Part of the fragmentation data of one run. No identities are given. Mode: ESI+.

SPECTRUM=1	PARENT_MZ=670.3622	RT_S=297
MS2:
153.1286 15;
171.1383 11;
211.1267 22;
239.0822 11;
315.1030 59;
333.1159 32;
357.1848 8;
381.2620 100;
503.2429 39;
527.3177 37
$$$$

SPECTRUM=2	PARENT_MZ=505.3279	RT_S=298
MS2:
109.0980 11;
111.1180 10;
112.1214 16;
135.1172 45;
136.1105 12;
153.1257 100;
154.1325 26;
171.1388 39;
244.2250 14;
300.2294 11
$$$$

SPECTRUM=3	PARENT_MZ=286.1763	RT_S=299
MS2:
146.0569 9;
147.0677 9;
174.0546 4;
175.0610 30;
176.0681 5;
186.0540 75;
187.0565 8;
188.0691 20;
201.0780 6;
286.1786 100
$$$$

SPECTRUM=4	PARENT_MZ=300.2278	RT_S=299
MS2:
159.0669 49;
160.0732 8;
168.0769 4;
172.0746 36;
173.0797 8;
184.0739 30;
185.0821 21;
186.0885 17;
298.2157 100;
298.3383 6
$$$$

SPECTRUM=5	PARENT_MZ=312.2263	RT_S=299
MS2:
146.0588 10;
159.0651 44;
172.0748 51;
175.0600 14;
184.0717 8;
186.0906 10;
188.0720 9;
198.0868 10;
310.2115 21;
312.2308 100
$$$$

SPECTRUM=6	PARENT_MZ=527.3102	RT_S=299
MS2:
169.0490 12;
183.1003 8;
188.0586 9;
211.1290 68;
212.1375 5;
305.1753 5;
357.1865 68;
358.1882 11;
381.2603 100;
382.2775 15
$$$$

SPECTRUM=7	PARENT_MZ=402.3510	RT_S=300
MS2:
120.0805 8;
168.0357 10;
168.1266 10;
253.1102 10;
283.2599 100;
284.2704 20;
285.2736 16;
301.2423 13;
302.2314 8;
336.0056 9
$$$$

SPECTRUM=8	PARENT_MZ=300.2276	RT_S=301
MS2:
159.0675 32;
168.0780 4;
172.0754 21;
173.0757 4;
184.0735 19;
185.0818 17;
186.0892 8;
198.0892 3;
298.2151 59;
300.2317 100
$$$$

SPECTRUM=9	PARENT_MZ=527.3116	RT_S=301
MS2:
169.0485 8;
187.0587 7;
193.1182 7;
211.1269 46;
212.1307 7;
357.1822 71;
358.1953 13;
381.2614 77;
382.2567 13;
527.3182 100
$$$$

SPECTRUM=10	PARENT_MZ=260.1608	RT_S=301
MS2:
128.0526 12;
146.0495 26;
147.0644 18;
174.0711 8;
175.0590 100;
186.0524 9;
189.0737 11;
213.8340 10;
232.8733 12;
258.1444 10
$$$$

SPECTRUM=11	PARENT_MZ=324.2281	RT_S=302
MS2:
159.0659 18;
160.0759 12;
172.0737 58;
173.0848 19;
185.0795 33;
198.0927 60;
199.0963 27;
268.1640 16;
275.9231 12;
324.2298 100
$$$$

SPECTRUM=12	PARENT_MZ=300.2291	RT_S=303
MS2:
159.0668 25;
160.0715 3;
172.0750 23;
173.0803 3;
184.0749 23;
185.0810 15;
186.0904 7;
198.0902 2;
298.2171 48;
300.2322 100
$$$$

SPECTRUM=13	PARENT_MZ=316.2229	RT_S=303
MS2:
146.0571 9;
159.0659 37;
162.0515 7;
172.0742 9;
175.0606 18;
186.0865 5;
188.0681 12;
298.2188 5;
314.2115 44;
316.2267 100
$$$$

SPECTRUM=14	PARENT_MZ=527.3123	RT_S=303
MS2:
169.0431 15;
187.0603 9;
211.1255 59;
212.1334 12;
253.1401 6;
357.1862 69;
358.1889 23;
381.2580 70;
382.2662 8;
527.3181 100
$$$$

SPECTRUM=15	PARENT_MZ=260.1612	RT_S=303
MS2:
146.0566 9;
147.0622 12;
148.0748 6;
159.0690 5;
175.0595 42;
176.0700 5;
186.0457 7;
188.0708 10;
258.1443 15;
260.1638 100
$$$$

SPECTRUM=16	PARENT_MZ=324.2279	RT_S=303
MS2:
159.0623 19;
160.0704 15;
172.0731 51;
173.0850 11;
184.0702 49;
185.0829 23;
198.0885 45;
199.1035 10;
224.0996 10;
324.2296 100
$$$$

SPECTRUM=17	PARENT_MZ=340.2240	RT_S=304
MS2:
131.0416 38;
159.0703 96;
172.0716 40;
176.0751 57;
184.0771 81;
186.0824 83;
197.0773 60;
198.0838 100;
202.0781 37;
236.0944 41
$$$$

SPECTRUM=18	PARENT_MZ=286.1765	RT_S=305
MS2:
146.0591 11;
147.0689 8;
175.0604 35;
176.0631 9;
186.0512 75;
187.0557 20;
188.0677 29;
201.0727 7;
202.0830 8;
286.1783 100
$$$$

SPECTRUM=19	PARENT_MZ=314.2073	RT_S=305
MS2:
146.0599 20;
147.0678 6;
159.0648 13;
174.0486 9;
175.0609 43;
186.0608 6;
188.0693 24;
227.0914 8;
312.1975 13;
314.2089 100
$$$$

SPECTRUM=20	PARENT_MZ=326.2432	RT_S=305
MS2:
159.0645 23;
160.0692 11;
172.0743 46;
173.0781 18;
185.0788 13;
186.0904 7;
198.0889 35;
200.1018 5;
324.2323 58;
326.2461 100
$$$$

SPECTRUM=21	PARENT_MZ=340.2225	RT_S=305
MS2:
158.0654 34;
159.0527 32;
160.0753 65;
176.0663 47;
184.0768 100;
186.0922 43;
296.2979 42;
297.3003 42;
312.2526 36;
324.2378 36
$$$$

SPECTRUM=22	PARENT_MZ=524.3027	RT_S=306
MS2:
153.1266 14;
171.1347 10;
187.0541 11;
211.1292 63;
212.1297 13;
245.0299 21;
329.1327 10;
357.1816 76;
381.2583 100;
490.3116 10
$$$$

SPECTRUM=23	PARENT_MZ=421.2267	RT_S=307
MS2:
99.0027 5;
146.9795 27;
203.0423 22;
204.0474 6;
221.0555 27;
244.0542 6;
321.1385 100;
322.1382 13;
419.2848 14;
421.2320 66
$$$$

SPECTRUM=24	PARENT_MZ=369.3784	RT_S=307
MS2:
324.3245 100;
325.3253 22;
326.3290 3;
369.3790 11
$$$$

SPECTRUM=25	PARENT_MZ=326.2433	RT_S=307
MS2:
159.0653 11;
172.0743 41;
173.0780 11;
184.0734 14;
185.0844 6;
186.0881 6;
198.0878 16;
199.0946 5;
324.2282 62;
326.2448 100
$$$$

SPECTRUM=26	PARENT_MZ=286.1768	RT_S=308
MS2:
147.0644 13;
174.0503 9;
175.0617 68;
176.0584 8;
186.0529 67;
187.0538 9;
188.0690 30;
189.0762 7;
284.3304 11;
286.1792 100
$$$$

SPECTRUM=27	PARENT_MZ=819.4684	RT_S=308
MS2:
141.0848 5;
221.0616 6;
316.3431 5;
321.1410 13;
421.2240 100;
422.2325 16;
423.2271 5;
528.8392 5;
543.3025 5;
595.3230 7
$$$$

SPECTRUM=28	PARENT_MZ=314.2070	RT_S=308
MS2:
146.0583 42;
174.0511 16;
175.0609 60;
176.0630 15;
188.0694 25;
189.0704 14;
227.0922 11;
245.1070 34;
263.1142 18;
314.2104 100
$$$$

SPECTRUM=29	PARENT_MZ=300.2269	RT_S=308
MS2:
131.0632 8;
159.0630 21;
172.0738 49;
173.0880 8;
175.0560 8;
184.0695 15;
184.1620 7;
278.2886 8;
298.2144 81;
300.2277 100
$$$$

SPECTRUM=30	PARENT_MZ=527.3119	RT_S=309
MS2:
169.0493 4;
187.0530 6;
211.1295 81;
212.1266 6;
357.1870 88;
358.1932 10;
366.6928 3;
381.2585 72;
382.2649 13;
527.3154 100
$$$$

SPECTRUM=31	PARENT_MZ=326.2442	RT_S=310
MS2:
159.0651 8;
172.0738 23;
183.0635 4;
184.0768 16;
185.0760 6;
198.0902 11;
199.0931 5;
214.1254 4;
324.2299 39;
326.2466 100
$$$$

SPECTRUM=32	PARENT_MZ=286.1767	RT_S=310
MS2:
146.0585 12;
175.0596 62;
186.0553 75;
187.0519 9;
188.0666 30;
189.0734 7;
200.0637 17;
201.0733 12;
284.3248 12;
286.1765 100
$$$$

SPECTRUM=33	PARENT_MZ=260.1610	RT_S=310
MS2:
118.9512 4;
147.0659 9;
158.0494 5;
175.0608 32;
186.0552 8;
188.0737 4;
189.0766 10;
233.1260 5;
258.1474 7;
260.1640 100
$$$$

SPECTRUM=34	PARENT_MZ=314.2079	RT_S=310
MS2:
146.0537 9;
174.0489 10;
175.0587 64;
176.0613 11;
188.0782 13;
202.0869 10;
203.0940 10;
245.0942 12;
287.0986 10;
314.2103 100
$$$$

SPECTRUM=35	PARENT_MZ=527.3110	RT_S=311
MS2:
169.0454 14;
187.0562 4;
211.1292 57;
212.1376 6;
357.1877 74;
358.1869 14;
381.2579 73;
382.2649 14;
383.2685 4;
527.3143 100
$$$$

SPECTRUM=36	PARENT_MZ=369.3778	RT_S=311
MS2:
324.3252 100;
325.3286 23;
369.3826 10
$$$$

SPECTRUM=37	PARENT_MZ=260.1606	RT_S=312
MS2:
146.0549 10;
147.0687 27;
175.0633 29;
176.0652 12;
188.0663 14;
190.0832 7;
200.0627 8;
230.1192 4;
258.1493 5;
260.1636 100
$$$$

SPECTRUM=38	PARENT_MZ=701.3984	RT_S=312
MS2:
211.1314 16;
315.1035 77;
316.1143 14;
407.2775 72;
408.2855 29;
409.2955 32;
503.2444 25;
553.3394 28;
555.3453 15;
699.3951 100
$$$$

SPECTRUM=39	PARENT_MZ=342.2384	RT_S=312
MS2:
83.0833 5;
159.0662 20;
160.0715 6;
172.0759 24;
184.0762 5;
186.0875 5;
200.1037 5;
212.1071 4;
324.2276 6;
342.2408 100
$$$$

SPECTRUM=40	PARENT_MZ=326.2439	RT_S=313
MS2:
159.0660 14;
160.0698 6;
172.0741 40;
173.0803 8;
184.0726 15;
185.0795 7;
186.0888 7;
198.0894 12;
324.2307 42;
326.2477 100
$$$$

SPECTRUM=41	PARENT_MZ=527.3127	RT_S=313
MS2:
169.0431 3;
187.0587 7;
211.1275 45;
212.1353 8;
357.1886 41;
358.1907 5;
381.2615 44;
382.2616 11;
383.2672 3;
527.3194 100
$$$$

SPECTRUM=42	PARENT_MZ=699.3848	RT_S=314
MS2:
211.1264 24;
315.1020 63;
333.1156 19;
407.2753 87;
409.2905 44;
410.3022 19;
503.2493 21;
504.2389 17;
553.3275 23;
699.3947 100
$$$$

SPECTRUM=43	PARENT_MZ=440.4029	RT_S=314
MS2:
102.0918 14;
191.0248 6;
193.1362 7;
233.1072 6;
283.2631 59;
284.2642 12;
300.2848 21;
340.3235 100;
341.3270 24;
410.7260 8
$$$$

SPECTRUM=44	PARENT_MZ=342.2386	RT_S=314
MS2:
159.0682 35;
172.0755 21;
174.0546 10;
175.0606 9;
176.0703 14;
177.0528 10;
186.0859 9;
198.0841 17;
324.2263 16;
342.2417 100
$$$$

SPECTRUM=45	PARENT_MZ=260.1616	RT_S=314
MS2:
105.0286 10;
107.0502 7;
146.0652 8;
147.0761 6;
174.0461 11;
175.0631 39;
176.0660 14;
188.0660 25;
202.0875 7;
260.1633 100
$$$$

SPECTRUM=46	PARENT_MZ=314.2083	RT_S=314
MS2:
159.0678 32;
174.0530 28;
175.0621 100;
185.0802 15;
186.0605 26;
188.0629 36;
189.0690 18;
245.1032 41;
247.1020 17;
312.2258 47
$$$$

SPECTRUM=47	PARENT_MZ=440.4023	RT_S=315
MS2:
84.0801 7;
102.0895 17;
123.1173 8;
283.2633 97;
284.2652 10;
294.9624 8;
300.2889 25;
340.3195 100;
341.3250 22;
440.4044 26
$$$$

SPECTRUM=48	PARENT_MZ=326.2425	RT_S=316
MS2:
159.0683 53;
168.0775 13;
172.0768 70;
173.0796 21;
184.0739 46;
185.0791 13;
186.0941 15;
198.0921 100;
200.1049 16;
324.2311 94
$$$$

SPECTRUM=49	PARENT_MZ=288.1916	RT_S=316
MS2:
146.0593 7;
147.0611 5;
174.0550 4;
175.0620 27;
176.0648 14;
186.0559 18;
188.0703 5;
200.0693 3;
286.1812 28;
288.1948 100
$$$$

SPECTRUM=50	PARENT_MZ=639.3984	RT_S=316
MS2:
181.1566 55;
230.1102 62;
287.1435 62;
296.3435 65;
326.2400 87;
336.1935 60;
371.1639 67;
525.2283 62;
553.3125 100;
637.5491 77
$$$$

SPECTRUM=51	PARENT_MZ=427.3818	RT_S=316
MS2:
161.1264 8;
169.0126 5;
185.0120 4;
310.2751 4;
311.2848 14;
312.2995 5;
324.3222 100;
325.3262 19
$$$$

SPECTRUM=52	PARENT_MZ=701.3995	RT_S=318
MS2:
211.1276 19;
315.1027 89;
316.1091 48;
333.1151 31;
357.1792 36;
358.1765 20;
409.2905 100;
410.2992 35;
503.2482 41;
555.3486 64
$$$$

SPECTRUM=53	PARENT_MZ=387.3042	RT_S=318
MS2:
83.0895 5;
153.1290 10;
181.0968 7;
181.1539 5;
270.2574 4;
288.1837 8;
313.1003 6;
324.3258 100;
325.3282 18;
385.3075 5
$$$$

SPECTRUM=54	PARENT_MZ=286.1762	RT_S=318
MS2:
147.0575 13;
174.0494 13;
175.0619 100;
176.0613 17;
186.0531 60;
187.0521 21;
188.0689 37;
200.0761 13;
201.0747 10;
214.0870 11
$$$$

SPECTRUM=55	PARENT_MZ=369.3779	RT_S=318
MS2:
85.1062 4;
142.1577 12;
240.1682 4;
263.1164 4;
310.3092 4;
324.3268 100;
325.3302 19;
326.3326 5;
350.3658 4;
369.3757 10
$$$$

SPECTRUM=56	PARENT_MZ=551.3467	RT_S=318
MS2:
199.0911 25;
215.0955 42;
233.1048 20;
286.1726 18;
357.1838 19;
379.1670 100;
380.1781 71;
403.3075 17;
407.2812 26;
465.2397 34
$$$$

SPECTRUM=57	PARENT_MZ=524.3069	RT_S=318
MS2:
153.1290 9;
169.0490 11;
171.1393 12;
185.0036 8;
211.1292 67;
212.1331 10;
305.1208 10;
357.1882 91;
358.1887 9;
381.2598 100
$$$$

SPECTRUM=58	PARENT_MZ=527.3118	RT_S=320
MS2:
169.0446 5;
187.0556 10;
211.1306 55;
212.1326 5;
331.1375 3;
357.1874 58;
358.1902 7;
381.2590 56;
382.2561 8;
527.3183 100
$$$$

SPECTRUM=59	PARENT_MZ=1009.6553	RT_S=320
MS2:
135.1129 8;
153.1267 55;
154.1311 10;
171.1368 100;
172.1399 20;
189.1487 34;
239.0919 12;
293.1228 11;
341.2666 19;
359.2729 17
$$$$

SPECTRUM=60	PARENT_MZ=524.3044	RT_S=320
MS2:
153.1260 11;
169.0473 8;
171.1377 9;
183.0919 7;
211.1292 54;
263.0432 9;
287.1181 11;
357.1893 89;
381.2610 100;
391.1608 8
$$$$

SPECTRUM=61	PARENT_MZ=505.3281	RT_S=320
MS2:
83.0835 3;
107.0851 3;
111.0751 5;
135.1151 23;
153.1264 100;
154.1290 6;
171.1367 35
$$$$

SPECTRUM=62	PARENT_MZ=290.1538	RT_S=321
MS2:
146.0613 5;
147.0657 5;
148.0752 3;
162.0661 4;
163.0495 4;
175.0620 20;
188.0675 15;
189.0720 4;
287.1754 3;
288.1966 100
$$$$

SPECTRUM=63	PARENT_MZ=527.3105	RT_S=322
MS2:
169.0460 14;
187.0579 15;
211.1303 66;
212.1318 9;
229.1467 6;
357.1861 64;
358.1919 14;
381.2603 100;
382.2619 22;
383.2631 7
$$$$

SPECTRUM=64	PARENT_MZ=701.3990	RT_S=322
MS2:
169.0456 31;
211.1315 26;
212.1323 16;
315.1058 86;
316.1012 17;
357.1842 21;
409.2950 100;
410.2965 23;
503.2473 54;
555.3608 32
$$$$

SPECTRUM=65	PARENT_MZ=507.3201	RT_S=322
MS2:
93.0661 6;
97.0657 7;
102.0581 7;
109.0980 6;
135.1155 21;
142.8553 8;
153.1259 61;
154.1305 18;
171.1389 27;
507.3242 100
$$$$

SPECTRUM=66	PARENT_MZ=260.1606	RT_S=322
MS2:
104.0446 6;
105.0745 5;
133.0491 6;
146.0577 12;
147.0634 14;
175.0629 41;
176.0660 10;
186.0483 15;
188.0676 15;
260.1620 100
$$$$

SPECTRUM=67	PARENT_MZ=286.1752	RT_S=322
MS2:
118.0635 8;
146.0562 23;
174.0498 13;
175.0613 49;
186.0518 62;
188.0644 30;
203.0859 15;
234.7944 8;
260.1668 9;
286.1785 100
$$$$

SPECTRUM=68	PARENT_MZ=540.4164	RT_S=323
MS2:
81.0739 6;
101.0240 6;
123.1143 6;
211.1308 10;
283.2651 40;
284.2664 22;
340.3171 100;
341.3268 26;
349.1251 6;
540.4182 8
$$$$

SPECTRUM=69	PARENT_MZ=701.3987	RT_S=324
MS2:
211.1306 21;
315.1047 100;
333.1120 8;
357.1913 6;
409.2906 75;
410.3006 21;
503.2491 22;
508.0746 7;
555.3522 26;
556.3600 9
$$$$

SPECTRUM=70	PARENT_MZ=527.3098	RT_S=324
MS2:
69.0716 10;
169.0484 16;
211.1285 68;
212.0121 10;
357.1884 23;
358.1972 17;
381.2630 62;
382.2554 11;
383.2663 12;
527.3168 100
$$$$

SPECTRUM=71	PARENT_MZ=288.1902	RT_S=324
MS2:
147.0647 11;
174.0538 10;
175.0604 39;
176.0665 6;
186.0536 25;
188.0760 8;
189.0721 7;
202.0833 7;
286.1810 35;
288.1926 100
$$$$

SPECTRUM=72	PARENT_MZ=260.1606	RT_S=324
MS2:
118.0638 18;
146.0594 47;
147.0641 42;
175.0658 100;
176.0626 45;
186.0542 35;
188.0648 46
$$$$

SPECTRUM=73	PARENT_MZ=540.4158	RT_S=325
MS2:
109.0983 8;
123.1104 9;
211.1304 16;
283.2622 27;
286.1834 10;
340.3205 100;
341.3316 12;
371.2013 14;
395.2827 10;
401.2585 8
$$$$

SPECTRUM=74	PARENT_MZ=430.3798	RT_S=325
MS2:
311.2950 100;
312.3024 10;
313.3313 4
$$$$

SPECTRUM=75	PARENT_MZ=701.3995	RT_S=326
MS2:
211.1305 17;
239.1571 10;
315.1046 46;
316.1080 9;
333.1113 11;
409.2881 63;
410.2931 15;
503.2437 24;
555.3475 24;
701.4093 100
$$$$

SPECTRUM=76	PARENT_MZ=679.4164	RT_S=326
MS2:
135.1168 23;
153.1268 53;
154.1305 13;
163.1458 48;
171.1358 88;
172.1408 17;
181.1589 100;
199.1682 60;
239.0868 15;
275.1089 15
$$$$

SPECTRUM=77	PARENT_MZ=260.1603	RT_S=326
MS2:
146.0584 20;
147.0671 38;
148.0751 8;
170.0746 8;
175.0625 51;
176.0667 9;
186.0579 9;
188.0743 14;
189.0740 13;
260.1630 100
$$$$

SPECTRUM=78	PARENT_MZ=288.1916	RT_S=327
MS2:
146.0584 36;
148.0751 9;
159.0660 10;
175.0616 65;
176.0667 11;
186.0552 88;
187.0654 12;
188.0687 29;
200.0676 13;
286.1815 100
$$$$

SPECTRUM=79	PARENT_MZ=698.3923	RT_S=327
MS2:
171.0569 13;
211.1274 16;
315.1036 84;
357.1781 17;
409.2932 100;
410.2791 10;
503.2491 45;
531.2665 16;
555.3504 22;
659.0467 12
$$$$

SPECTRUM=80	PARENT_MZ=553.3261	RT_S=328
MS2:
169.0450 12;
211.1268 30;
239.1503 11;
357.1886 52;
358.1909 13;
407.2746 49;
408.2741 17;
409.2855 11;
551.3410 11;
553.3314 100
$$$$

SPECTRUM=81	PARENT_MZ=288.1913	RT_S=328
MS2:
174.0542 9;
175.0594 26;
176.0634 14;
186.0545 23;
188.0704 11;
189.0810 8;
200.0624 8;
202.0780 8;
286.1764 48;
288.1937 100
$$$$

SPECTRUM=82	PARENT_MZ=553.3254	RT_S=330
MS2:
187.0614 8;
199.7832 7;
211.1277 37;
237.1421 6;
357.1877 47;
407.2714 45;
408.2816 28;
409.2956 15;
551.3589 10;
553.3275 100
$$$$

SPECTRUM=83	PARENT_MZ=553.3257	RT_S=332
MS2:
187.0593 19;
211.1323 51;
239.1568 12;
357.1870 100;
358.1952 19;
385.2160 11;
407.2692 81;
408.2757 15;
409.2832 24;
551.3426 12
$$$$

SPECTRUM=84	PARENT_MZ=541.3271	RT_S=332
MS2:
195.1253 8;
211.1284 14;
213.0888 9;
225.1440 26;
357.1817 16;
371.2008 17;
395.2753 56;
396.2761 11;
437.2887 7;
541.3272 100
$$$$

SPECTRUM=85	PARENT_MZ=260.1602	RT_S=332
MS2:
104.0508 8;
133.0486 10;
146.0546 11;
175.0608 42;
176.0635 10;
186.0579 6;
187.0542 8;
188.0669 20;
258.1545 6;
260.1635 100
$$$$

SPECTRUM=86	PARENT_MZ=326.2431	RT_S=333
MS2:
134.9671 8;
160.0674 9;
173.0821 12;
184.0748 19;
185.0826 21;
186.0878 21;
213.0423 9;
271.1155 12;
295.0267 10;
326.2457 100
$$$$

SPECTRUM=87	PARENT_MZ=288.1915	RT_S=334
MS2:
146.0582 7;
147.0682 8;
175.0610 25;
186.0516 40;
187.0570 9;
188.0652 9;
189.0737 11;
214.0858 6;
286.1799 41;
288.1936 100
$$$$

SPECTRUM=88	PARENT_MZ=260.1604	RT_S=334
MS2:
94.0621 6;
119.0765 7;
146.0568 6;
147.0666 11;
162.0495 8;
175.0584 40;
176.0678 17;
186.0532 8;
202.0873 7;
260.1620 100
$$$$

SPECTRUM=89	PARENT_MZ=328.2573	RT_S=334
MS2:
128.9848 7;
159.0660 16;
160.0675 7;
172.0788 11;
184.0740 23;
200.0986 7;
228.1409 7;
255.1260 8;
326.2465 41;
328.2603 100
$$$$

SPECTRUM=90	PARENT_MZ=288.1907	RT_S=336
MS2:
146.0634 6;
147.0684 8;
175.0608 58;
186.0540 56;
188.0675 23;
189.0720 15;
202.0784 12;
214.0829 6;
286.1802 63;
288.1930 100
$$$$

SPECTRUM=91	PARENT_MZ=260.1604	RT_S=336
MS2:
146.0607 11;
147.0662 15;
157.0417 7;
175.0603 61;
176.0703 11;
177.0613 11;
186.0533 10;
188.0673 8;
189.0827 6;
260.1612 100
$$$$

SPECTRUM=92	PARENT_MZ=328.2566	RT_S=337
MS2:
111.0170 6;
159.0741 19;
160.9722 6;
162.9923 6;
172.0773 11;
173.0756 7;
184.0775 11;
186.0881 9;
326.2466 74;
328.2600 100
$$$$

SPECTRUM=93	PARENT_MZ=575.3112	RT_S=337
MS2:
215.1039 9;
233.1116 16;
243.1299 8;
267.0486 5;
302.1870 7;
315.1664 6;
378.7042 5;
379.1678 100;
380.1694 19;
381.7993 6
$$$$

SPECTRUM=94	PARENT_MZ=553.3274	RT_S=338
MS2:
169.0518 5;
201.0110 4;
211.1283 36;
212.1311 5;
357.1887 65;
358.1902 10;
407.2755 68;
408.2772 11;
409.2892 14;
553.3325 100
$$$$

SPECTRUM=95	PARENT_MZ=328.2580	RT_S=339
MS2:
159.0635 16;
160.0681 4;
172.0719 10;
184.0758 20;
185.0855 7;
186.0868 7;
198.0912 3;
273.1304 3;
326.2461 37;
328.2609 100
$$$$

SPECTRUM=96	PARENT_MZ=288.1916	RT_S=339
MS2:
134.0509 6;
140.1258 5;
175.0599 39;
176.0649 9;
186.0572 25;
187.0583 9;
188.0685 15;
189.0743 8;
286.1802 55;
288.1957 100
$$$$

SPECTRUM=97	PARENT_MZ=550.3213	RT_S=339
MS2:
167.0047 16;
185.0166 12;
211.1272 62;
212.9966 12;
226.9494 13;
357.1866 83;
407.2750 100;
408.2660 16;
409.2812 15;
507.3696 12
$$$$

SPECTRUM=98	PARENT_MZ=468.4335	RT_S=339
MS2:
84.0772 3;
139.1090 3;
245.0726 3;
311.2935 41;
312.3000 11;
328.3215 17;
368.3506 100;
369.3591 13;
412.3764 3;
468.4390 27
$$$$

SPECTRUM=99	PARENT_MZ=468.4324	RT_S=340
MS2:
102.0913 12;
123.1154 6;
267.2678 4;
311.2944 84;
312.2961 21;
328.3195 23;
368.3527 100;
369.3535 19;
370.3550 4;
468.4358 42
$$$$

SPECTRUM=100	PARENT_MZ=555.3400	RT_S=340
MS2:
187.0550 21;
211.1307 100;
237.1450 49;
239.1652 20;
340.3224 59;
357.1832 81;
385.2186 30;
407.2726 45;
409.2891 88;
553.3339 68
$$$$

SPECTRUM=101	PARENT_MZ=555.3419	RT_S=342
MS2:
211.1281 48;
239.1561 14;
283.2589 12;
340.3206 27;
357.1845 48;
385.2180 19;
409.2885 56;
410.2910 31;
553.3399 13;
555.3492 100
$$$$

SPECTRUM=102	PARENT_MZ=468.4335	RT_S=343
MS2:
102.0894 31;
291.2073 6;
311.2907 78;
312.2986 16;
328.3214 25;
329.3165 6;
368.3517 100;
369.3574 34;
394.3561 5;
412.3760 8
$$$$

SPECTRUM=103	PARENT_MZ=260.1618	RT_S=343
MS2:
118.0632 29;
147.0667 99;
153.0256 27;
167.0332 21;
175.0607 100;
176.0617 48;
186.0445 39;
187.0545 21;
189.0738 54;
201.0647 19
$$$$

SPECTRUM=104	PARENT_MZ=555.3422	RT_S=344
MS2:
169.0404 8;
187.0591 13;
211.1261 34;
239.1622 10;
357.1863 32;
385.2149 11;
386.2109 7;
409.2873 56;
410.2943 19;
555.3443 100
$$$$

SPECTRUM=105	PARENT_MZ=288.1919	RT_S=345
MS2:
130.0654 6;
146.0588 14;
175.0625 29;
186.0539 19;
187.0539 11;
188.0687 31;
201.0741 8;
202.0867 8;
286.1783 38;
288.1940 100
$$$$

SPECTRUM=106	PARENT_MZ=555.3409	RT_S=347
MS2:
169.0459 6;
187.0612 7;
211.1318 27;
239.1561 9;
357.1820 39;
358.1862 6;
385.2162 11;
409.2878 50;
410.2852 14;
555.3453 100
$$$$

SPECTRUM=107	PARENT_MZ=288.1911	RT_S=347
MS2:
93.0570 6;
146.0599 12;
147.0633 6;
175.0646 38;
176.0699 9;
186.0562 21;
188.0703 8;
200.0935 6;
286.1775 48;
288.1926 100
$$$$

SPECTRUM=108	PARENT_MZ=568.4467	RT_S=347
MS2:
83.0832 4;
102.0927 12;
252.1269 5;
289.1005 5;
311.2921 43;
368.3482 100;
369.3538 22;
394.3646 11;
407.2831 5;
531.9085 5
$$$$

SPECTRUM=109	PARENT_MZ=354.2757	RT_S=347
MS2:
84.9587 5;
128.1030 5;
155.0428 4;
159.0661 17;
167.1194 5;
172.0746 22;
200.0984 5;
229.1335 5;
352.2702 5;
354.2754 100
$$$$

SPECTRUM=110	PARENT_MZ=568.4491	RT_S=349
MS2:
102.0924 5;
123.1172 4;
286.1828 5;
311.2928 34;
312.2987 5;
328.1770 4;
368.3485 100;
369.3571 23;
394.3591 6;
568.4557 17
$$$$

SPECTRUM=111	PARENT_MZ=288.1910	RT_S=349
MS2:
134.0658 4;
146.0560 6;
147.0677 10;
175.0614 30;
176.0792 9;
186.0550 20;
188.0705 11;
200.0723 5;
286.1888 17;
288.1941 100
$$$$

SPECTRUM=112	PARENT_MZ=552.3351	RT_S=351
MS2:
211.1275 65;
239.1557 18;
273.1325 8;
357.1867 67;
358.1978 8;
385.2160 29;
391.1604 8;
409.2901 100;
410.2910 12;
443.2669 9
$$$$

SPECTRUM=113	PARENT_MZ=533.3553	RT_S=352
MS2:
97.0634 20;
111.0775 13;
135.1147 52;
153.1259 100;
154.1311 16;
163.1460 72;
171.1359 52;
181.1579 80;
199.1671 54;
200.1691 11
$$$$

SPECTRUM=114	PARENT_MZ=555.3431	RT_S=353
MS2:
187.0581 8;
211.1286 36;
239.1586 12;
357.1856 63;
358.1969 7;
385.2144 13;
387.2237 4;
409.2897 54;
410.2943 18;
555.3464 100
$$$$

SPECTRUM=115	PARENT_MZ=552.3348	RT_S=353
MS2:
153.1281 15;
154.1236 9;
187.0594 13;
211.1328 20;
223.1427 10;
239.1597 20;
274.1788 12;
357.1833 55;
385.2115 18;
409.2856 100
$$$$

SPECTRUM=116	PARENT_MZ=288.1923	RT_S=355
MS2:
146.0652 7;
147.0675 8;
171.0486 5;
175.0614 36;
186.0551 17;
188.0654 11;
189.0765 11;
192.0570 5;
286.1779 34;
288.1924 100
$$$$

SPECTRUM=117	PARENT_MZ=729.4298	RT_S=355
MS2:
169.0401 13;
239.1705 16;
315.1049 73;
316.1178 11;
363.1747 11;
437.3211 52;
438.3228 28;
531.2833 30;
583.3757 17;
729.4370 100
$$$$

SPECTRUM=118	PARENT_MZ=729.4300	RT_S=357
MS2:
169.0440 17;
239.1627 30;
315.1026 78;
316.1107 17;
385.2120 18;
437.3153 68;
438.3193 32;
531.2723 32;
583.3691 23;
729.4375 100
$$$$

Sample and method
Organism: Pseudomonas aeruginosa
Instrument: microTOF LC
This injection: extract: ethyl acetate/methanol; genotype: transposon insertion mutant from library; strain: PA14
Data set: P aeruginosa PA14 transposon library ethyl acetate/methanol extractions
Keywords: proteomics
Repository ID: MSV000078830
